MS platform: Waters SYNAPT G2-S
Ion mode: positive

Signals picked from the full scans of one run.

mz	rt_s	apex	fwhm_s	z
428.3717	1299	5.6e2	149	-
470.5771	1299	5.5e2	223	-
813.5867	1299	4.7e2	29	-
746.5475	1299	4.5e2	25	-
570.5955	1299	3.8e2	41	-
764.2113	1299	3.6e2	57	-
210.1847	1302	8.0e2	58	-
567.3245	1302	7.0e2	157	-
818.6563	1302	6.8e2	54	1
318.7189	1302	6.7e2	216	-
234.1856	1302	6.0e2	32	-
246.1268	1302	5.6e2	54	-
734.5317	1302	5.2e2	34	-
129.1387	1302	4.8e2	32	-
353.2195	1302	4.5e2	41	-
731.1298	1307	1.2e3	90	-
342.0160	1307	8.5e2	144	-
693.4440	1307	7.9e2	144	-
605.3994	1307	6.9e2	83	-
759.5598	1307	6.6e2	90	-
788.5891	1307	6.2e2	103	-
832.6921	1307	5.3e2	57	-
685.4383	1307	4.6e2	90	-
846.6825	1307	4.6e2	29	-
439.2009	1307	4.5e2	25	-
644.4910	1307	4.5e2	57	-
628.4932	1307	4.1e2	49	-
120.1021	1311	1.1e3	184	-
803.6401	1311	9.7e2	78	-
814.6187	1311	6.9e2	69	-
537.4843	1311	5.7e2	58	-
277.1896	1311	5.5e2	78	-
549.4818	1311	5.2e2	98	-
753.4731	1311	4.5e2	69	-
517.3330	1311	4.3e2	36	-
261.1958	1311	3.5e2	54	-
591.3847	1316	6.3e2	66	-
371.1041	1316	6.1e2	36	-
445.2941	1316	5.9e2	32	-
655.3814	1316	5.4e2	58	-
803.6619	1316	5.1e2	41	-
796.7345	1316	5.1e2	24	-
829.6541	1319	1.1e3	37	-
395.1669	1319	7.3e2	73	-
512.4125	1319	6.8e2	46	-
788.6135	1319	6.2e2	61	-
746.5600	1319	5.5e2	108	-
454.6028	1319	4.5e2	74	-
541.2593	1324	1.4e3	152	-
702.4087	1324	8.0e2	95	-
410.1842	1324	7.3e2	115	-
789.6032	1324	5.6e2	66	-
431.3899	1324	5.0e2	41	-
359.2382	1324	4.7e2	50	-
822.7465	1324	4.6e2	54	-
181.1331	1324	4.3e2	53	-
292.1901	1324	3.7e2	41	-
170.1344	1328	1.1e3	34	-
164.1281	1328	1.1e3	169	-
551.6210	1328	1.0e3	36	-
313.3209	1328	8.2e2	73	-
405.2231	1328	7.2e2	181	-
773.5773	1328	6.5e2	102	-
452.6063	1328	4.6e2	86	-
270.3154	1328	4.6e2	25	-
781.1538	1331	1.3e3	20	-
547.3576	1331	6.3e2	107	-
520.3312	1331	6.1e2	221	-
144.9272	1331	5.7e2	213	-
417.0312	1331	5.1e2	81	-
389.3956	1331	4.7e2	120	-
761.5580	1331	4.3e2	34	-
570.5927	1331	4.2e2	86	-
815.6423	1336	1.8e3	54	-
817.6742	1336	1.1e3	74	-
237.2303	1336	9.1e2	24	-
732.1342	1336	8.7e2	169	-
811.5830	1336	7.5e2	53	-
788.6023	1336	7.2e2	49	-
673.3437	1336	7.0e2	70	-
608.3862	1336	6.7e2	188	-
717.5160	1336	6.3e2	107	-
669.6183	1336	5.7e2	156	-
790.5926	1336	5.3e2	29	-
278.1076	1336	5.3e2	139	-
705.4916	1336	4.9e2	147	-
166.1341	1336	4.5e2	58	-
632.1117	1336	4.1e2	29	-
789.6389	1339	1.1e3	46	-
782.1474	1339	1.1e3	90	-
227.2006	1339	6.0e2	164	-
776.5742	1339	5.4e2	42	-
250.1911	1339	4.9e2	50	-
812.6022	1339	4.8e2	46	-
817.6290	1339	4.5e2	61	-
728.5866	1339	3.3e2	50	-
665.4594	1344	7.2e2	78	-
761.5699	1344	6.6e2	42	-
272.1962	1344	5.6e2	107	-
298.0966	1344	5.0e2	22	-
